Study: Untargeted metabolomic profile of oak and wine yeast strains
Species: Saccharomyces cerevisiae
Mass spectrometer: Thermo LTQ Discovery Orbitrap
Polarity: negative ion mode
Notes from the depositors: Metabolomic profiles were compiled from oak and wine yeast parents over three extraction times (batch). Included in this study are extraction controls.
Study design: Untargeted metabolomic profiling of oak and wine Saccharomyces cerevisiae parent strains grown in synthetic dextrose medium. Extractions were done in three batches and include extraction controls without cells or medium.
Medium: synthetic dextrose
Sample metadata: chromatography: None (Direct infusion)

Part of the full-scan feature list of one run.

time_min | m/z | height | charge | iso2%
0.22 | 354.152 | 8.5e4 | - | -
0.22 | 317.161 | 4.7e4 | - | -
0.22 | 439.275 | 4.0e4 | - | -
0.23 | 146.046 | 1.6e6 | 1 | -
0.23 | 132.031 | 3.1e5 | - | -
0.23 | 128.036 | 2.9e5 | - | -
0.23 | 325.126 | 2.8e5 | - | -
0.23 | 161.046 | 1.6e5 | - | -
0.23 | 247.064 | 1.5e5 | - | -
0.23 | 156.991 | 1.0e5 | - | -
0.23 | 326.110 | 9.9e4 | - | -
0.23 | 194.947 | 8.6e4 | - | -
0.23 | 174.078 | 8.3e4 | - | -
0.23 | 217.013 | 6.2e4 | - | -
0.23 | 344.033 | 5.9e4 | - | -
0.23 | 115.041 | 5.3e4 | - | -
0.23 | 188.057 | 4.5e4 | - | -
0.23 | 265.021 | 3.2e4 | - | -
0.23 | 399.835 | 2.5e4 | - | -
0.23 | 316.707 | 2.4e4 | - | -
0.23 | 367.106 | 1.9e6 | 1 | 3
0.23 | 145.062 | 1.1e6 | 1 | -
0.23 | 366.109 | 4.3e5 | - | -
0.23 | 359.120 | 2.8e5 | - | -
0.23 | 154.063 | 1.0e5 | - | -
0.23 | 118.051 | 9.0e4 | - | -
0.23 | 228.920 | 7.8e4 | - | -
0.23 | 472.885 | 5.2e4 | - | -
0.23 | 246.067 | 4.1e4 | - | -
0.23 | 451.329 | 2.4e4 | - | -
0.24 | 283.030 | 8.2e4 | - | -
0.24 | 104.036 | 6.0e4 | - | -
0.24 | 336.962 | 4.9e4 | - | -
0.24 | 699.534 | 4.6e4 | - | -
0.24 | 311.296 | 4.3e4 | - | -
0.24 | 215.033 | 3.7e4 | - | -
0.24 | 221.013 | 3.0e4 | - | -
0.25 | 307.085 | 1.1e5 | - | -
0.25 | 187.042 | 7.5e4 | - | -
0.25 | 356.905 | 2.9e4 | - | -
